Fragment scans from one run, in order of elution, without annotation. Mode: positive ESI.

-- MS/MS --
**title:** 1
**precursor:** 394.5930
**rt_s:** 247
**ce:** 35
(282.302, 100)

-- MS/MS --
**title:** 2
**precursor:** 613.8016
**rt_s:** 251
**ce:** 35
(179.246, 100)

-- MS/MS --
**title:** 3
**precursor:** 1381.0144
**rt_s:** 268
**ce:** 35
(959.350, 100)

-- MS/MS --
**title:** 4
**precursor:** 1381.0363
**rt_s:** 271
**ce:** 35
(468.867, 100)
(1237.419, 53)

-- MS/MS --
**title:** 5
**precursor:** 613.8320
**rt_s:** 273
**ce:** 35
(375.607, 100)

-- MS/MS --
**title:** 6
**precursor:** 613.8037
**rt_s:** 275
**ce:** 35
(377.448, 100)
(467.336, 27)

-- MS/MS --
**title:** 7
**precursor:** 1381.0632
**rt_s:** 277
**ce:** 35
(743.340, 100)
(1086.839, 46)

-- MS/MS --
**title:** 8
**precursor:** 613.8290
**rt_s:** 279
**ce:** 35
(454.158, 100)

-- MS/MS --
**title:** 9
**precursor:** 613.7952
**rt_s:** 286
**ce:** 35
(565.159, 100)

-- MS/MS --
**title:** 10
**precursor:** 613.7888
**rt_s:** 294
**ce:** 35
(424.939, 100)

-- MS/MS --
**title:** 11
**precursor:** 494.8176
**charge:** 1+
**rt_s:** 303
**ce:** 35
(453.840, 100)
(471.468, 7)

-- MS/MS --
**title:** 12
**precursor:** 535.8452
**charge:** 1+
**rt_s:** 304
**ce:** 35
(239.112, 28)
(362.157, 14)
(432.198, 66)
(445.661, 47)
(461.705, 33)
(475.365, 62)
(489.124, 13)
(490.184, 90)
(491.966, 18)
(494.843, 28)
(507.858, 83)
(508.729, 100)
(513.095, 37)
(522.105, 16)

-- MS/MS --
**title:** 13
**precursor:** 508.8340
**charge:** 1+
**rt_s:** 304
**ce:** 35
(417.396, 2)
(439.858, 3)
(464.043, 2)
(467.893, 100)
(472.789, 3)
(473.427, 4)
(485.510, 5)
(486.986, 3)
(487.838, 6)
(490.982, 4)
(494.359, 4)

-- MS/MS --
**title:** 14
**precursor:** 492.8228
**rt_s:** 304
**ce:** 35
(364.000, 14)
(426.199, 8)
(446.895, 4)
(448.511, 3)
(451.870, 100)
(469.299, 15)

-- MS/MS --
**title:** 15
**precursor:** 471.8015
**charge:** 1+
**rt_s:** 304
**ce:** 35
(385.873, 13)
(417.799, 12)
(419.461, 25)
(425.227, 35)
(435.385, 46)
(437.701, 16)
(447.371, 32)
(448.924, 14)
(450.785, 18)
(451.842, 20)
(453.896, 60)
(458.014, 100)
(462.702, 51)
(466.962, 17)

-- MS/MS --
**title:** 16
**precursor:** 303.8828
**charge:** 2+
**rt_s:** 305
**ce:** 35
(262.884, 71)
(272.748, 2)
(280.269, 3)
(280.908, 6)
(283.277, 100)
(292.140, 31)
(293.057, 4)

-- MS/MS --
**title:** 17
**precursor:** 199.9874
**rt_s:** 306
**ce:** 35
(158.895, 100)

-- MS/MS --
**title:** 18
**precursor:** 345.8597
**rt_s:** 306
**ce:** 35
(205.063, 67)
(261.241, 37)
(267.223, 20)
(268.122, 17)
(275.051, 14)
(300.164, 82)
(309.204, 26)
(325.270, 100)
(327.344, 83)
(328.395, 24)
(329.244, 19)
(333.350, 29)

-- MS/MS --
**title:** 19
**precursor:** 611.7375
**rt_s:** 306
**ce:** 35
(347.506, 100)
(570.899, 30)
(595.026, 99)

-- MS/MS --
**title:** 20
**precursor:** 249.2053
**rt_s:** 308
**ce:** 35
(173.038, 100)
(175.011, 9)
(193.172, 8)
(203.134, 14)
(208.000, 5)
(221.132, 4)
(231.109, 17)

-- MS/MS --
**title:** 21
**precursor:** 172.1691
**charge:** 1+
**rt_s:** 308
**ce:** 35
(112.907, 3)
(130.872, 85)
(151.920, 4)
(154.056, 100)

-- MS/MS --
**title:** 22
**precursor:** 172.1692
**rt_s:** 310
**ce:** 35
(112.922, 5)
(126.076, 3)
(144.036, 2)
(154.069, 100)
(155.068, 3)

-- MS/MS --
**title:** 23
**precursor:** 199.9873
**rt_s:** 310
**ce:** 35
(158.928, 100)

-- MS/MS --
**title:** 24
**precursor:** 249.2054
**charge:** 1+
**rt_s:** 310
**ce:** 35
(122.922, 3)
(135.057, 3)
(172.979, 100)
(175.111, 11)
(203.044, 24)
(205.189, 4)
(208.120, 3)
(219.253, 2)
(220.941, 6)
(230.924, 11)

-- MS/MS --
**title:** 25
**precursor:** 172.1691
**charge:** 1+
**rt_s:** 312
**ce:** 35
(113.970, 2)
(130.858, 79)
(151.019, 3)
(153.989, 100)

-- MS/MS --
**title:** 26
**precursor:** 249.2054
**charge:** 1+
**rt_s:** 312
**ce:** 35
(114.854, 30)
(116.958, 10)
(133.095, 3)
(172.999, 100)
(174.976, 10)
(203.000, 18)
(220.909, 3)
(231.046, 9)

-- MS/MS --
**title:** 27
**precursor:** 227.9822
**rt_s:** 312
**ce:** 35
(186.911, 100)
(210.001, 3)
(216.824, 2)

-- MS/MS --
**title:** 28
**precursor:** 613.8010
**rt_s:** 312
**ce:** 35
(333.832, 55)
(354.205, 40)
(577.301, 100)

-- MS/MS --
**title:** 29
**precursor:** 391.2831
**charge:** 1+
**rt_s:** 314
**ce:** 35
(148.866, 100)
(150.087, 22)
(167.021, 80)
(350.962, 80)
(373.814, 54)

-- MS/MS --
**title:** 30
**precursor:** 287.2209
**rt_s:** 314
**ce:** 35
(186.972, 26)
(227.246, 66)
(243.066, 96)
(269.240, 100)

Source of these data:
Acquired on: LTQ-FT (Thermo Fisher Scientific)
Run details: blank injection
Study: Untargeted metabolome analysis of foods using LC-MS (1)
